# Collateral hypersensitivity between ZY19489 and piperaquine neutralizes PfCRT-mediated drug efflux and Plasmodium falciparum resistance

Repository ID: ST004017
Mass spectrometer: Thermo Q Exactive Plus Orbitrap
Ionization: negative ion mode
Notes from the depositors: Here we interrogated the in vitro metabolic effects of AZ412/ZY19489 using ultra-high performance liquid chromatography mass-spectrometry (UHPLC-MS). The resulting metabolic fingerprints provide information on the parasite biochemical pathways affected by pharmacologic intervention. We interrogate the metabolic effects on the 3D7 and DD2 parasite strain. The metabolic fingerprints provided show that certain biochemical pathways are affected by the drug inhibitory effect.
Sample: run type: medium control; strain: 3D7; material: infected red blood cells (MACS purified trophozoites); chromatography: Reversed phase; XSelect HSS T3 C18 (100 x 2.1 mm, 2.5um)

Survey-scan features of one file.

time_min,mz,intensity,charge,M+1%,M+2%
0.07,87.045,3.9e6,-,-,-
0.11,87.045,4.1e6,-,-,-
0.14,143.108,1.3e6,-,-,-
0.15,157.123,5.5e6,-,-,-
0.15,141.017,1.4e6,-,-,-
0.19,157.124,5.6e6,1,0,-
0.19,159.103,1.4e6,-,-,-
0.19,143.108,1.4e6,-,-,-
0.19,156.103,1.2e6,-,-,-
0.19,155.072,9.0e5,-,-,-
0.20,87.045,3.8e6,-,-,-
0.24,87.045,3.9e6,-,-,-
0.24,115.077,1.1e6,-,-,-
0.28,141.017,1.4e6,-,-,-
0.29,87.045,3.5e6,-,-,-
0.33,141.017,1.5e6,-,-,-
0.33,143.108,1.4e6,-,-,-
0.36,87.045,4.4e6,-,-,-
0.40,157.123,5.7e6,1,0,-
0.40,141.092,1.3e6,-,-,-
0.40,115.077,1.1e6,-,-,-
0.40,155.072,8.6e5,-,-,-
0.42,141.017,1.5e6,-,-,-
0.42,157.087,9.4e5,-,-,-
0.44,121.030,9.0e5,-,-,-
0.50,87.045,4.1e6,-,-,-
0.53,157.123,4.9e6,1,0,-
0.55,141.092,1.4e6,-,-,-
0.56,141.017,1.9e6,-,-,-
0.56,143.108,1.5e6,-,-,-
0.59,159.103,2.5e6,-,-,-
0.59,171.103,1.9e6,-,-,-
0.59,157.087,1.5e6,-,-,-
0.59,121.030,1.4e6,-,-,-
0.59,155.072,1.4e6,-,-,-
0.60,214.182,2.1e6,1,14,-
0.60,284.260,8.3e5,1,18,-
0.62,87.045,1.9e6,-,-,-
0.65,87.045,3.3e6,-,-,-
0.69,157.123,5.5e6,-,-,-
